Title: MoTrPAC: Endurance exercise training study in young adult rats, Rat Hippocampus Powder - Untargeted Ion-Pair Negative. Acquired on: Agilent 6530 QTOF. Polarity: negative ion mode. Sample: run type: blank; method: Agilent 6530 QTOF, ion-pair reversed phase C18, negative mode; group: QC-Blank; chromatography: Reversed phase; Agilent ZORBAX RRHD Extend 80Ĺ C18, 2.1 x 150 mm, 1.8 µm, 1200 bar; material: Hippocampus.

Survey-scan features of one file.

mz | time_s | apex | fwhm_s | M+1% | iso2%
543.012 | 802 | 1.0e3 | 14 | - | -
949.052 | 802 | 9.7e2 | 22 | - | -
826.044 | 802 | 8.1e2 | 14 | - | -
231.944 | 803 | 2.0e3 | 10 | - | -
833.050 | 803 | 1.8e3 | 39 | - | -
685.040 | 803 | 1.7e3 | 25 | - | -
867.052 | 803 | 1.7e3 | 8 | - | -
555.014 | 803 | 1.7e3 | 19 | - | -
577.028 | 803 | 1.6e3 | 30 | 42 | -
857.051 | 803 | 1.6e3 | 22 | - | -
603.032 | 803 | 1.5e3 | 9 | - | -
702.032 | 803 | 1.4e3 | 13 | - | -
905.058 | 803 | 1.3e3 | 34 | - | -
537.016 | 803 | 1.3e3 | 22 | - | -
680.026 | 803 | 1.2e3 | 6 | - | -
726.029 | 803 | 1.2e3 | 14 | - | -
580.025 | 803 | 9.2e2 | 12 | - | -
784.048 | 803 | 8.6e2 | 7 | - | -
841.053 | 804 | 2.0e3 | 43 | - | -
713.033 | 804 | 2.0e3 | 28 | - | -
827.040 | 804 | 1.9e3 | 36 | - | -
663.036 | 804 | 1.8e3 | 30 | - | -
387.028 | 804 | 1.7e3 | 10 | - | -
845.046 | 804 | 1.6e3 | 12 | - | -
573.012 | 804 | 1.5e3 | 25 | - | -
899.060 | 804 | 1.4e3 | 24 | 65 | 78
744.041 | 804 | 1.3e3 | 15 | - | -
973.055 | 804 | 1.2e3 | 13 | - | -
553.018 | 804 | 1.2e3 | 16 | - | -
674.046 | 804 | 1.2e3 | 19 | - | -
776.033 | 804 | 1.0e3 | 10 | - | -
818.046 | 804 | 9.6e2 | 9 | - | -
935.061 | 804 | 9.6e2 | 17 | - | -
305.022 | 804 | 8.5e2 | 5 | - | -
870.074 | 804 | 7.9e2 | 7 | - | -
918.054 | 804 | 7.5e2 | 12 | - | -
582.029 | 804 | 6.9e2 | 10 | - | -
511.016 | 805 | 2.0e3 | 21 | - | -
641.028 | 805 | 2.0e3 | 29 | - | -
849.048 | 805 | 1.8e3 | 33 | - | -
569.027 | 805 | 1.7e3 | 8 | - | -
653.028 | 805 | 1.7e3 | 40 | - | -
881.062 | 805 | 1.6e3 | 38 | - | -
605.027 | 805 | 1.5e3 | 8 | - | -
547.019 | 805 | 1.5e3 | 14 | - | -
666.035 | 805 | 1.3e3 | 16 | - | -
863.043 | 805 | 1.3e3 | 7 | - | -
764.032 | 805 | 1.3e3 | 17 | - | -
698.049 | 805 | 1.3e3 | 26 | - | -
754.057 | 805 | 1.3e3 | 5 | - | -
638.020 | 805 | 1.2e3 | 17 | - | -
634.032 | 805 | 1.2e3 | 28 | - | -
487.016 | 805 | 1.1e3 | 23 | - | -
913.063 | 805 | 1.1e3 | 24 | - | -
399.322 | 805 | 1.0e3 | 12 | - | -
604.028 | 805 | 1.0e3 | 14 | - | -
780.049 | 805 | 1.0e3 | 12 | - | -
602.028 | 805 | 9.6e2 | 16 | - | -
517.011 | 805 | 9.6e2 | 22 | - | -
499.018 | 805 | 8.3e2 | 11 | - | -
945.050 | 805 | 7.4e2 | 5 | - | -
783.047 | 806 | 1.9e3 | 6 | - | -
659.040 | 806 | 1.8e3 | 16 | - | -
827.054 | 806 | 1.7e3 | 8 | - | -
777.030 | 806 | 1.6e3 | 33 | - | -
563.028 | 806 | 1.5e3 | 8 | - | -
887.050 | 806 | 1.4e3 | 34 | - | -
883.066 | 806 | 1.4e3 | 6 | - | -
748.043 | 806 | 1.3e3 | 10 | - | -
585.022 | 806 | 1.3e3 | 14 | - | -
712.035 | 806 | 1.3e3 | 9 | - | -
716.053 | 806 | 1.2e3 | 7 | - | -
862.051 | 806 | 1.0e3 | 19 | - | -
537.344 | 806 | 9.8e2 | 8 | - | -
598.026 | 806 | 9.4e2 | 21 | - | -
592.034 | 806 | 8.7e2 | 10 | - | -
647.035 | 807 | 2.0e3 | 35 | - | -
670.042 | 807 | 1.6e3 | 10 | - | -
879.060 | 807 | 1.5e3 | 17 | - | -
784.067 | 807 | 1.5e3 | 7 | - | -
854.043 | 807 | 1.4e3 | 15 | - | -
794.035 | 807 | 1.4e3 | 7 | - | -
696.043 | 807 | 1.3e3 | 16 | - | -
897.047 | 807 | 1.3e3 | 26 | - | -
712.048 | 807 | 1.2e3 | 12 | - | -
941.070 | 807 | 1.2e3 | 7 | - | -
662.041 | 807 | 1.1e3 | 13 | - | -
909.061 | 807 | 1.1e3 | 7 | - | -
836.050 | 807 | 9.8e2 | 13 | - | -
927.068 | 807 | 9.8e2 | 5 | - | -
389.309 | 807 | 7.7e2 | 6 | - | -
965.066 | 807 | 7.3e2 | 5 | - | -
752.046 | 808 | 1.7e3 | 28 | - | -
579.023 | 808 | 1.5e3 | 6 | - | -
652.033 | 808 | 1.2e3 | 8 | - | -
895.063 | 808 | 1.2e3 | 20 | - | -
600.011 | 808 | 8.7e2 | 12 | - | -
930.063 | 808 | 7.1e2 | 9 | - | -
847.053 | 809 | 1.8e3 | 41 | - | -
513.995 | 809 | 1.7e3 | 29 | - | -
609.030 | 809 | 1.7e3 | 17 | - | -
891.057 | 809 | 1.5e3 | 10 | - | -
583.020 | 809 | 1.5e3 | 18 | - | -
621.043 | 809 | 1.5e3 | 8 | - | -
919.068 | 809 | 1.2e3 | 9 | - | -
531.024 | 809 | 1.1e3 | 7 | - | -
945.061 | 809 | 1.1e3 | 7 | - | -
959.054 | 809 | 9.5e2 | 4 | - | -
904.049 | 809 | 8.2e2 | 15 | - | -
673.036 | 810 | 2.0e3 | 54 | - | -
853.058 | 810 | 1.7e3 | 25 | - | -
893.054 | 810 | 1.3e3 | 41 | - | -
903.059 | 810 | 1.2e3 | 36 | - | -
830.046 | 810 | 1.2e3 | 11 | - | -
585.013 | 810 | 1.2e3 | 7 | - | -
654.023 | 810 | 1.2e3 | 14 | - | -
955.046 | 810 | 9.8e2 | 11 | - | -
856.041 | 810 | 9.6e2 | 15 | - | -
731.032 | 811 | 2.0e3 | 7 | 63 | -
831.044 | 811 | 1.7e3 | 22 | - | -
667.032 | 811 | 1.7e3 | 12 | - | -
639.024 | 811 | 1.5e3 | 17 | - | -
581.018 | 811 | 1.3e3 | 25 | - | -
660.039 | 811 | 1.3e3 | 33 | - | -
814.059 | 811 | 1.2e3 | 21 | - | -
676.032 | 811 | 1.1e3 | 8 | - | -
614.021 | 811 | 9.3e2 | 4 | - | -
940.084 | 811 | 7.9e2 | 7 | - | -
961.084 | 811 | 7.0e2 | 7 | - | -
867.057 | 812 | 1.6e3 | 32 | - | -
851.048 | 812 | 1.6e3 | 37 | - | -
790.034 | 812 | 1.5e3 | 10 | - | -
603.031 | 812 | 1.4e3 | 9 | - | -
694.032 | 812 | 1.4e3 | 9 | - | -
782.050 | 812 | 1.3e3 | 6 | - | -
648.021 | 812 | 1.3e3 | 7 | - | -
688.039 | 812 | 1.3e3 | 16 | - | -
515.013 | 812 | 1.0e3 | 9 | - | -
937.067 | 812 | 9.8e2 | 10 | - | -
612.024 | 812 | 9.6e2 | 9 | - | -
662.025 | 813 | 1.5e3 | 7 | - | -
824.063 | 813 | 1.2e3 | 15 | - | -
889.065 | 813 | 1.2e3 | 11 | - | -
828.054 | 813 | 1.1e3 | 20 | - | -
686.047 | 813 | 9.7e2 | 10 | - | -
925.049 | 813 | 9.6e2 | 8 | - | -
533.015 | 813 | 9.6e2 | 8 | - | -
896.067 | 813 | 7.4e2 | 13 | - | -
580.028 | 813 | 6.9e2 | 8 | - | -
742.044 | 814 | 2.0e3 | 27 | - | -
631.024 | 814 | 1.9e3 | 54 | - | -
845.056 | 814 | 1.9e3 | 21 | - | -
869.056 | 814 | 1.8e3 | 24 | - | -
716.043 | 814 | 1.8e3 | 24 | - | -
684.028 | 814 | 1.7e3 | 8 | - | -
865.056 | 814 | 1.6e3 | 46 | - | -
859.053 | 814 | 1.5e3 | 24 | - | -
871.051 | 814 | 1.5e3 | 26 | 76 | -
813.059 | 814 | 1.5e3 | 14 | - | -
876.073 | 814 | 1.2e3 | 10 | - | -
516.967 | 814 | 1.1e3 | 22 | - | -
474.983 | 814 | 1.1e3 | 23 | - | -
473.005 | 814 | 1.0e3 | 12 | - | -
545.020 | 814 | 1.0e3 | 6 | - | -
995.975 | 814 | 8.5e2 | 12 | - | -
767.053 | 815 | 2.0e3 | 15 | - | -
855.055 | 815 | 1.9e3 | 29 | - | -
792.051 | 815 | 1.8e3 | 42 | - | -
667.025 | 815 | 1.8e3 | 17 | - | -
710.041 | 815 | 1.8e3 | 24 | - | -
678.043 | 815 | 1.4e3 | 6 | - | -
746.037 | 815 | 1.2e3 | 9 | - | -
563.013 | 815 | 1.1e3 | 7 | - | -
876.055 | 815 | 9.7e2 | 23 | - | -
902.070 | 815 | 9.5e2 | 18 | - | -
888.067 | 815 | 8.9e2 | 14 | - | -
655.031 | 816 | 1.8e3 | 29 | - | -
617.021 | 816 | 1.8e3 | 27 | - | -
690.044 | 816 | 1.6e3 | 6 | - | -
684.039 | 816 | 1.5e3 | 37 | - | -
625.026 | 816 | 1.4e3 | 23 | - | -
858.063 | 816 | 1.3e3 | 12 | - | -
891.068 | 816 | 1.3e3 | 11 | - | -
636.018 | 816 | 1.3e3 | 13 | - | -
764.045 | 816 | 1.1e3 | 13 | - | -
589.015 | 816 | 1.0e3 | 7 | - | -
912.059 | 816 | 8.7e2 | 21 | - | -
616.034 | 816 | 8.6e2 | 5 | - | -
643.036 | 817 | 1.7e3 | 13 | - | -
822.057 | 817 | 1.4e3 | 15 | - | -
704.045 | 817 | 1.4e3 | 8 | - | -
885.055 | 817 | 1.3e3 | 45 | - | -
632.026 | 817 | 1.3e3 | 18 | - | -
800.042 | 817 | 1.3e3 | 13 | - | -
908.075 | 817 | 8.7e2 | 16 | - | -
914.053 | 817 | 7.0e2 | 10 | - | -
793.045 | 818 | 2.0e3 | 35 | - | -
731.041 | 818 | 1.9e3 | 11 | - | -
758.042 | 818 | 1.9e3 | 10 | - | -
687.024 | 818 | 1.8e3 | 19 | - | -
843.052 | 818 | 1.8e3 | 42 | 77 | -
861.066 | 818 | 1.8e3 | 19 | - | -
863.058 | 818 | 1.7e3 | 30 | - | -
694.044 | 818 | 1.6e3 | 13 | - | -
738.046 | 818 | 1.6e3 | 22 | - | -
750.035 | 818 | 1.5e3 | 19 | - | -
744.033 | 818 | 1.4e3 | 9 | - | -
656.039 | 818 | 1.4e3 | 8 | - | -
802.057 | 818 | 1.4e3 | 34 | - | -
848.058 | 818 | 1.3e3 | 25 | - | -
579.025 | 818 | 1.1e3 | 16 | - | -
650.015 | 818 | 1.1e3 | 13 | - | -
642.028 | 818 | 8.0e2 | 5 | - | -
920.057 | 818 | 7.4e2 | 8 | - | -
685.034 | 819 | 1.8e3 | 20 | - | -
703.030 | 819 | 1.8e3 | 15 | - | -
649.025 | 819 | 1.7e3 | 16 | - | -
800.054 | 819 | 1.6e3 | 23 | - | -
873.054 | 819 | 1.5e3 | 41 | - | -
722.041 | 819 | 1.5e3 | 32 | - | -
567.005 | 819 | 1.4e3 | 8 | - | -
782.053 | 819 | 1.4e3 | 5 | - | -
561.018 | 819 | 1.3e3 | 24 | - | -
547.010 | 819 | 1.3e3 | 9 | - | -
571.014 | 819 | 1.2e3 | 9 | - | -
505.006 | 819 | 1.1e3 | 6 | - | -
947.071 | 819 | 1.0e3 | 26 | - | -
933.063 | 819 | 9.8e2 | 10 | - | -
699.026 | 820 | 1.8e3 | 18 | - | -
756.052 | 820 | 1.8e3 | 30 | - | -
770.050 | 820 | 1.5e3 | 39 | - | -
702.046 | 820 | 1.5e3 | 15 | - | -
808.056 | 820 | 1.5e3 | 18 | - | -
559.014 | 820 | 1.5e3 | 12 | - | -
766.050 | 820 | 1.4e3 | 25 | - | -
849.066 | 820 | 1.4e3 | 14 | - | -
748.047 | 820 | 1.3e3 | 25 | - | -
856.056 | 820 | 1.1e3 | 10 | - | -
646.032 | 820 | 1.1e3 | 34 | - | -
545.012 | 820 | 1.1e3 | 6 | - | -
527.010 | 820 | 1.0e3 | 21 | - | -
898.056 | 820 | 8.4e2 | 10 | - | -
765.036 | 821 | 2.0e3 | 7 | - | -
783.055 | 821 | 2.0e3 | 22 | - | -
637.019 | 821 | 1.8e3 | 16 | - | -
778.052 | 821 | 1.7e3 | 10 | - | -
819.038 | 821 | 1.7e3 | 8 | - | -
643.025 | 821 | 1.6e3 | 13 | - | -
834.056 | 821 | 1.6e3 | 20 | - | -
621.025 | 821 | 1.6e3 | 36 | - | -
736.038 | 821 | 1.6e3 | 25 | - | -
611.024 | 821 | 1.5e3 | 7 | - | -
826.039 | 821 | 1.5e3 | 29 | - | -
883.054 | 821 | 1.5e3 | 17 | 74 | -
877.057 | 821 | 1.4e3 | 33 | - | -
764.055 | 821 | 1.4e3 | 5 | - | -
732.043 | 821 | 1.4e3 | 9 | - | -
696.033 | 821 | 1.3e3 | 20 | - | -
680.026 | 821 | 1.3e3 | 7 | - | -
870.054 | 821 | 1.3e3 | 14 | - | -
919.052 | 821 | 1.2e3 | 16 | - | -
430.292 | 821 | 9.0e2 | 6 | - | -
1039.025 | 821 | 8.0e2 | 16 | - | -
949.069 | 821 | 7.9e2 | 9 | - | -
801.050 | 822 | 1.9e3 | 20 | - | -
444.161 | 822 | 1.9e3 | 5 | - | -
762.048 | 822 | 1.5e3 | 36 | - | -
447.137 | 822 | 1.5e3 | 7 | - | -
730.041 | 822 | 1.2e3 | 8 | - | -
591.019 | 822 | 1.2e3 | 16 | - | -
609.015 | 822 | 1.2e3 | 19 | - | -
842.051 | 822 | 1.1e3 | 13 | - | -
904.081 | 822 | 9.3e2 | 16 | - | -
671.021 | 823 | 1.8e3 | 6 | - | -
687.036 | 823 | 1.7e3 | 7 | - | -
734.044 | 823 | 1.7e3 | 35 | - | -
722.050 | 823 | 1.5e3 | 6 | - | -
824.051 | 823 | 1.3e3 | 11 | - | -
860.055 | 823 | 1.3e3 | 27 | - | -
654.036 | 823 | 9.3e2 | 15 | - | -
753.043 | 824 | 1.8e3 | 17 | - | -
655.013 | 824 | 1.7e3 | 19 | - | -
768.070 | 824 | 1.5e3 | 5 | - | -
678.020 | 824 | 1.5e3 | 12 | - | -
780.044 | 824 | 1.5e3 | 9 | - | -
686.036 | 824 | 1.4e3 | 9 | - | -
850.052 | 824 | 1.4e3 | 37 | - | -
599.019 | 824 | 1.3e3 | 15 | - | -
810.059 | 824 | 1.3e3 | 6 | - | -
717.028 | 825 | 1.8e3 | 30 | - | -
663.029 | 825 | 1.8e3 | 6 | - | -
784.055 | 825 | 1.7e3 | 12 | - | -
678.034 | 825 | 1.5e3 | 10 | - | -
804.058 | 825 | 1.5e3 | 20 | - | -
871.047 | 825 | 1.4e3 | 8 | - | -
855.047 | 825 | 1.4e3 | 5 | - | -
724.047 | 825 | 1.4e3 | 48 | - | -
870.063 | 825 | 1.4e3 | 40 | - | -
796.048 | 825 | 1.3e3 | 16 | - | -
708.037 | 825 | 1.3e3 | 12 | - | -
555.007 | 825 | 1.1e3 | 8 | - | -
829.057 | 826 | 1.8e3 | 14 | 68 | -
623.021 | 826 | 1.6e3 | 17 | - | -
827.049 | 826 | 1.6e3 | 22 | - | -
685.025 | 826 | 1.6e3 | 6 | - | -
874.057 | 826 | 1.5e3 | 35 | - | -
760.038 | 826 | 1.5e3 | 22 | - | -
728.045 | 826 | 1.5e3 | 28 | - | -
757.525 | 826 | 1.3e3 | 7 | - | -
664.023 | 826 | 1.2e3 | 16 | - | -
63.993 | 826 | 1.2e3 | 25 | - | -
648.030 | 826 | 1.0e3 | 11 | - | -
929.060 | 826 | 7.9e2 | 7 | - | -
798.059 | 827 | 1.7e3 | 21 | - | -
842.040 | 827 | 1.6e3 | 12 | - | -
641.017 | 827 | 1.5e3 | 12 | - | -
684.027 | 827 | 1.3e3 | 12 | - | -
882.065 | 827 | 1.3e3 | 18 | - | -
872.053 | 827 | 1.3e3 | 23 | - | -
844.052 | 827 | 1.2e3 | 7 | - | -
846.040 | 827 | 1.2e3 | 16 | - | -
832.057 | 827 | 1.2e3 | 22 | - | -
862.078 | 827 | 1.1e3 | 6 | - | -
911.056 | 827 | 9.4e2 | 7 | - | -
939.052 | 827 | 8.9e2 | 11 | - | -
890.077 | 827 | 8.7e2 | 11 | - | -
957.044 | 827 | 7.8e2 | 8 | - | -
739.034 | 828 | 1.9e3 | 13 | 74 | -
703.366 | 828 | 1.7e3 | 4 | - | -
776.050 | 828 | 1.6e3 | 11 | - | -
818.065 | 828 | 1.5e3 | 19 | - | -
788.052 | 828 | 1.4e3 | 33 | - | -
768.054 | 828 | 1.4e3 | 14 | - | -
872.068 | 828 | 1.3e3 | 9 | - | -
810.046 | 828 | 1.3e3 | 10 | - | -
710.040 | 828 | 1.3e3 | 8 | - | -
690.034 | 828 | 1.3e3 | 4 | - | -
784.048 | 828 | 1.2e3 | 14 | - | -
908.059 | 828 | 1.2e3 | 11 | - | -
554.005 | 828 | 1.2e3 | 39 | - | -
878.061 | 828 | 1.2e3 | 8 | - | -
712.412 | 828 | 1.2e3 | 7 | - | -
836.574 | 828 | 1.1e3 | 4 | - | -
879.051 | 828 | 1.1e3 | 15 | - | -
722.032 | 828 | 1.1e3 | 12 | - | -
591.009 | 828 | 1.0e3 | 12 | - | -
832.594 | 828 | 9.4e2 | 5 | - | -
283.264 | 828 | 7.5e2 | 26 | - | -
933.068 | 828 | 7.3e2 | 9 | - | -
836.060 | 829 | 2.0e3 | 16 | - | -
786.055 | 829 | 1.6e3 | 39 | - | -
846.058 | 829 | 1.6e3 | 29 | - | -
794.049 | 829 | 1.5e3 | 17 | - | -
728.033 | 829 | 1.4e3 | 11 | - | -
785.049 | 829 | 1.3e3 | 11 | - | -
824.060 | 829 | 1.3e3 | 8 | - | -
764.027 | 829 | 1.2e3 | 7 | - | -
659.020 | 829 | 1.2e3 | 12 | - | -
858.052 | 829 | 1.1e3 | 10 | - | -
884.069 | 829 | 9.7e2 | 8 | - | -
687.017 | 830 | 1.7e3 | 13 | - | -
795.051 | 830 | 1.5e3 | 7 | - | -
742.056 | 830 | 1.5e3 | 7 | - | -
835.063 | 830 | 1.4e3 | 5 | - | -
855.057 | 830 | 1.3e3 | 12 | - | -
841.043 | 830 | 1.3e3 | 15 | - | -
643.025 | 830 | 1.1e3 | 9 | - | -
864.071 | 830 | 1.1e3 | 10 | - | -
819.052 | 830 | 1.1e3 | 14 | - | -
1039.039 | 830 | 9.5e2 | 5 | - | -
891.053 | 830 | 8.0e2 | 6 | - | -
649.014 | 831 | 1.6e3 | 6 | - | -
778.051 | 831 | 1.4e3 | 10 | - | -
844.065 | 831 | 1.3e3 | 8 | - | -
472.252 | 831 | 1.3e3 | 15 | - | -
822.057 | 831 | 1.2e3 | 14 | - | -
782.059 | 831 | 1.2e3 | 6 | - | -
706.032 | 831 | 1.2e3 | 6 | - | -
921.037 | 831 | 9.9e2 | 9 | - | -
973.042 | 831 | 9.6e2 | 8 | - | -
926.062 | 831 | 8.7e2 | 9 | - | -
754.054 | 832 | 1.5e3 | 16 | - | -
876.066 | 832 | 1.3e3 | 25 | - | -
866.062 | 832 | 1.1e3 | 17 | - | -
924.068 | 832 | 1.1e3 | 6 | - | -
601.012 | 832 | 1.0e3 | 6 | - | -
927.041 | 832 | 9.4e2 | 11 | - | -
882.074 | 832 | 7.4e2 | 7 | - | -
514.361 | 833 | 1.7e3 | 4 | - | -
551.326 | 833 | 1.3e3 | 4 | - | -
671.033 | 833 | 1.2e3 | 5 | - | -
852.070 | 833 | 1.2e3 | 11 | - | -
794.038 | 833 | 1.1e3 | 6 | - | -
1175.055 | 833 | 1.1e3 | 6 | - | -
627.015 | 833 | 1.1e3 | 8 | - | -
685.035 | 833 | 9.8e2 | 6 | - | -
895.050 | 833 | 9.5e2 | 7 | - | -
1137.051 | 833 | 9.2e2 | 5 | - | -
835.035 | 833 | 8.8e2 | 8 | - | -
399.321 | 833 | 8.1e2 | 4 | - | -
